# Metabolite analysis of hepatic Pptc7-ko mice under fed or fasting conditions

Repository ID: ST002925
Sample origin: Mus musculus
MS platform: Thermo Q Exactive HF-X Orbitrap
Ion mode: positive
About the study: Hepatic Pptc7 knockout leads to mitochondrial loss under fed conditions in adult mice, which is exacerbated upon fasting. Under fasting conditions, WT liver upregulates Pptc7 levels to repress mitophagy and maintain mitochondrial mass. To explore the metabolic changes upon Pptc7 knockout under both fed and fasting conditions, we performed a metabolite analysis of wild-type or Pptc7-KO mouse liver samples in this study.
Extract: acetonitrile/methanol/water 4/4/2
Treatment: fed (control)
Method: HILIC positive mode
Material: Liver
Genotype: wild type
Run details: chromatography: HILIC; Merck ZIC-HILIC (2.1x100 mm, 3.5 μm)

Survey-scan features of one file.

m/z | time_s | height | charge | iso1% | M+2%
702.975 | 732 | 2.8e5 | - | - | -
184.073 | 732 | 2.7e5 | - | - | -
344.910 | 732 | 2.5e5 | - | - | -
168.100 | 732 | 7.3e5 | 1 | 8 | -
761.017 | 732 | 6.0e5 | 1 | 30 | -
250.103 | 732 | 4.4e5 | - | - | -
228.022 | 733 | 1.4e6 | 1 | 8 | -
270.978 | 733 | 2.5e5 | - | - | -
226.988 | 733 | 3.3e6 | 1 | 5 | -
292.960 | 733 | 2.7e6 | 1 | 5 | -
374.963 | 733 | 1.4e6 | 1 | 7 | -
456.966 | 733 | 8.6e5 | - | - | -
538.969 | 733 | 7.2e5 | 1 | 13 | -
271.973 | 733 | 5.8e5 | - | - | -
189.970 | 733 | 5.3e5 | - | - | -
140.068 | 733 | 3.4e5 | - | - | -
142.948 | 734 | 1.3e6 | - | - | -
164.930 | 734 | 1.0e6 | - | - | -
107.967 | 734 | 8.2e5 | - | - | -
620.972 | 734 | 4.9e5 | 1 | 20 | -
250.949 | 734 | 2.9e5 | - | - | -
266.923 | 734 | 2.3e5 | - | - | -
183.975 | 735 | 5.1e5 | - | - | -
148.993 | 735 | 4.1e5 | - | - | -
262.982 | 737 | 2.9e5 | - | - | -
389.132 | 743 | 4.6e5 | 1 | 15 | -
223.075 | 747 | 6.7e5 | 1 | 9 | 5
138.058 | 749 | 4.6e5 | 1 | 4 | -
86.909 | 749 | 2.3e6 | - | - | -
274.274 | 749 | 4.0e5 | 1 | 18 | -
124.087 | 750 | 5.4e5 | - | - | -
125.938 | 750 | 4.0e5 | - | - | -
255.101 | 750 | 3.8e5 | - | - | -
111.092 | 751 | 2.5e5 | - | - | -
160.264 | 752 | 1.5e6 | - | - | -
160.001 | 752 | 1.3e6 | - | - | -
225.207 | 752 | 4.8e5 | - | - | -
159.638 | 752 | 7.1e5 | - | - | -
160.630 | 752 | 7.0e5 | - | - | -
118.123 | 752 | 4.2e5 | - | - | -
222.055 | 752 | 2.5e5 | - | - | -
161.130 | 754 | 2.1e6 | 1 | 5 | -
663.454 | 754 | 1.4e6 | 1 | 46 | 14
182.115 | 754 | 9.6e5 | - | - | -
159.640 | 755 | 6.6e5 | - | - | -
101.060 | 756 | 1.5e6 | - | - | -
160.027 | 756 | 3.4e5 | - | - | -
222.005 | 757 | 3.1e5 | - | - | -
160.001 | 758 | 1.0e6 | - | - | -
288.290 | 759 | 2.6e5 | - | - | -
335.064 | 759 | 2.5e5 | - | - | -
181.028 | 760 | 1.6e6 | - | - | -
69.045 | 760 | 2.6e5 | - | - | -
186.052 | 760 | 2.8e5 | - | - | -
136.062 | 761 | 5.8e5 | - | - | -
90.092 | 762 | 3.6e5 | - | - | -
79.990 | 763 | 5.3e5 | - | - | -
241.129 | 763 | 2.2e5 | - | - | -
721.507 | 764 | 4.4e5 | 1 | 50 | 16
104.107 | 765 | 1.9e6 | - | - | -
120.966 | 765 | 4.9e5 | - | - | -
134.118 | 766 | 5.5e5 | - | - | -
114.067 | 766 | 4.9e5 | - | - | -
120.048 | 766 | 3.1e5 | - | - | -
162.112 | 767 | 9.8e5 | - | - | -
116.107 | 768 | 3.0e5 | - | - | -
138.058 | 769 | 1.0e6 | - | - | -
130.159 | 771 | 2.8e5 | - | - | -
138.058 | 773 | 1.1e6 | - | - | -
164.008 | 776 | 1.8e6 | 1 | 2 | -
185.990 | 776 | 6.0e5 | - | - | -
205.035 | 776 | 2.9e5 | - | - | -
112.087 | 782 | 1.9e6 | 1 | 6 | -
230.248 | 783 | 2.9e5 | - | - | -
169.986 | 783 | 2.9e5 | - | - | -
95.061 | 783 | 4.0e5 | 1 | 6 | -
156.042 | 786 | 1.4e6 | 1 | 4 | -
101.071 | 786 | 4.4e5 | - | - | -
116.107 | 786 | 3.2e5 | - | - | -
111.056 | 789 | 4.4e5 | - | - | -
106.087 | 790 | 7.9e5 | - | - | -
425.044 | 793 | 3.8e5 | 1 | 13 | -
108.056 | 794 | 2.8e5 | - | - | -
72.081 | 794 | 2.3e5 | - | - | -
170.058 | 795 | 8.1e5 | 1 | 4 | -
74.061 | 795 | 7.2e5 | - | - | -
100.087 | 804 | 2.7e6 | - | - | -
110.072 | 804 | 9.2e5 | - | - | -
196.073 | 804 | 6.0e5 | 1 | 7 | -
404.175 | 809 | 2.4e5 | - | - | -
685.436 | 809 | 5.7e5 | - | - | -
249.063 | 811 | 4.0e5 | 1 | 8 | -
104.107 | 817 | 9.9e5 | - | - | -
88.076 | 820 | 3.1e6 | - | - | -
210.089 | 821 | 3.6e5 | 1 | 7 | -
90.092 | 827 | 3.8e5 | - | - | -
146.081 | 827 | 3.7e5 | - | - | -
144.102 | 834 | 2.9e5 | - | - | -
233.150 | 834 | 2.1e6 | 1 | 11 | -
108.056 | 834 | 3.0e5 | - | - | -
194.058 | 835 | 1.1e6 | 1 | 7 | -
130.086 | 835 | 2.5e5 | - | - | -
345.078 | 840 | 3.6e5 | 1 | 12 | -
686.439 | 845 | 2.6e5 | - | - | -
246.156 | 851 | 3.0e5 | 1 | 9 | -
107.967 | 854 | 3.7e5 | - | - | -
130.159 | 857 | 2.8e5 | 1 | 10 | -
139.058 | 858 | 2.4e5 | - | - | -
102.092 | 859 | 1.8e6 | 1 | 6 | -
222.029 | 859 | 9.0e5 | 1 | 5 | 8
367.139 | 859 | 5.5e5 | 1 | 14 | -
284.033 | 860 | 1.4e6 | 1 | 5 | 3
120.102 | 860 | 9.3e5 | 1 | 5 | -
262.051 | 860 | 7.0e5 | - | - | -
362.010 | 860 | 4.8e5 | 1 | 14 | 7
389.121 | 860 | 4.7e5 | 1 | 13 | -
132.077 | 860 | 4.6e5 | 1 | 6 | -
204.123 | 860 | 2.7e5 | - | - | -
228.037 | 860 | 2.5e5 | - | - | -
118.123 | 860 | 3.5e5 | - | - | -
104.107 | 865 | 6.6e5 | - | - | -
318.202 | 868 | 4.3e5 | 1 | 14 | -
104.107 | 870 | 6.7e5 | - | - | -
298.097 | 877 | 3.6e5 | - | - | -
203.139 | 880 | 4.9e5 | 1 | 10 | -
250.093 | 880 | 3.1e5 | - | - | -
118.123 | 882 | 3.4e5 | - | - | -
144.982 | 883 | 6.4e5 | - | - | -
146.980 | 883 | 2.8e5 | - | - | -
375.224 | 892 | 5.0e5 | 1 | 19 | -
116.107 | 893 | 2.8e5 | - | - | -
218.150 | 904 | 1.0e6 | 1 | 9 | -
232.140 | 908 | 2.9e5 | 1 | 8 | -
139.058 | 910 | 2.4e5 | - | - | -
295.150 | 910 | 3.9e5 | 1 | 13 | -
484.277 | 919 | 1.1e6 | 1 | 26 | 5
139.058 | 920 | 2.3e5 | - | - | -
242.642 | 921 | 1.1e6 | 2 | 25 | -
357.123 | 922 | 6.2e5 | - | - | -
177.123 | 936 | 3.7e5 | 1 | 8 | -
204.134 | 971 | 3.3e5 | 1 | 9 | -
189.135 | 975 | 1.5e6 | 1 | 7 | -
309.166 | 989 | 7.3e5 | 1 | 14 | -
175.119 | 1006 | 5.3e5 | 1 | 6 | -
139.058 | 1028 | 3.2e5 | - | - | -
129.102 | 1038 | 5.0e5 | 1 | 7 | -
84.081 | 1039 | 3.0e6 | 1 | 5 | -
131.090 | 1039 | 4.6e5 | 1 | 7 | -
102.092 | 1039 | 1.0e6 | 1 | 6 | -
99.092 | 1039 | 9.3e5 | 1 | 5 | -
100.076 | 1039 | 2.6e5 | - | - | -
134.101 | 1040 | 7.7e5 | 1 | 9 | -
115.087 | 1041 | 2.3e6 | 1 | 5 | -
70.066 | 1041 | 7.3e5 | 1 | 6 | -
102.055 | 1066 | 8.0e5 | 1 | 5 | -
164.074 | 1067 | 1.9e6 | 1 | 7 | 5
104.107 | 1072 | 5.6e5 | - | - | -
84.081 | 1083 | 2.9e5 | - | - | -
130.086 | 1084 | 8.1e5 | 1 | 6 | -
165.051 | 1120 | 1.4e6 | - | - | -
123.594 | 1120 | 4.6e5 | - | - | -
247.178 | 1120 | 3.0e5 | - | - | -
120.011 | 1133 | 2.3e5 | - | - | -
179.128 | 1161 | 6.1e5 | 2 | 18 | -
357.249 | 1161 | 7.3e5 | 1 | 18 | -
161.128 | 1164 | 2.0e6 | 1 | 8 | -
144.102 | 1164 | 6.3e5 | - | - | -
72.081 | 1167 | 2.7e5 | - | - | -
118.087 | 1192 | 1.7e6 | 1 | 5 | -
120.048 | 1196 | 1.9e6 | 1 | 4 | -
175.144 | 1204 | 5.4e5 | 1 | 9 | -
126.055 | 1204 | 2.3e5 | - | - | -
139.058 | 1212 | 3.8e5 | - | - | -
216.035 | 1213 | 4.1e5 | - | - | -
140.055 | 1228 | 2.8e5 | - | - | -
139.061 | 1228 | 2.6e5 | - | - | -
123.941 | 1229 | 2.9e5 | - | - | -
130.086 | 1229 | 2.3e5 | - | - | -
123.941 | 1234 | 3.4e5 | - | - | -
140.068 | 1242 | 9.9e5 | 1 | 6 | -
202.969 | 1242 | 7.1e5 | 1 | 5 | 9
136.048 | 1242 | 6.4e5 | 1 | 5 | -
352.909 | 1242 | 6.4e5 | - | - | -
274.932 | 1242 | 5.8e5 | - | - | -
284.972 | 1242 | 5.4e5 | 1 | 6 | 7
120.966 | 1242 | 4.5e5 | - | - | -
156.042 | 1242 | 4.4e5 | - | - | -
351.001 | 1242 | 3.1e5 | - | - | -
104.107 | 1243 | 1.3e6 | 1 | 5 | -
430.886 | 1243 | 5.3e5 | - | - | -
136.940 | 1243 | 2.5e5 | - | - | -
196.954 | 1243 | 2.3e5 | - | - | -
126.055 | 1246 | 2.7e5 | - | - | -
268.104 | 1247 | 3.2e5 | 1 | 11 | -
508.864 | 1248 | 3.0e5 | 1 | 29 | -
90.092 | 1250 | 5.4e5 | - | - | -
301.141 | 1251 | 7.0e5 | 1 | 16 | -
149.023 | 1251 | 2.3e5 | 1 | 12 | -
279.159 | 1252 | 2.2e5 | - | - | -
74.097 | 1253 | 1.4e6 | - | - | -
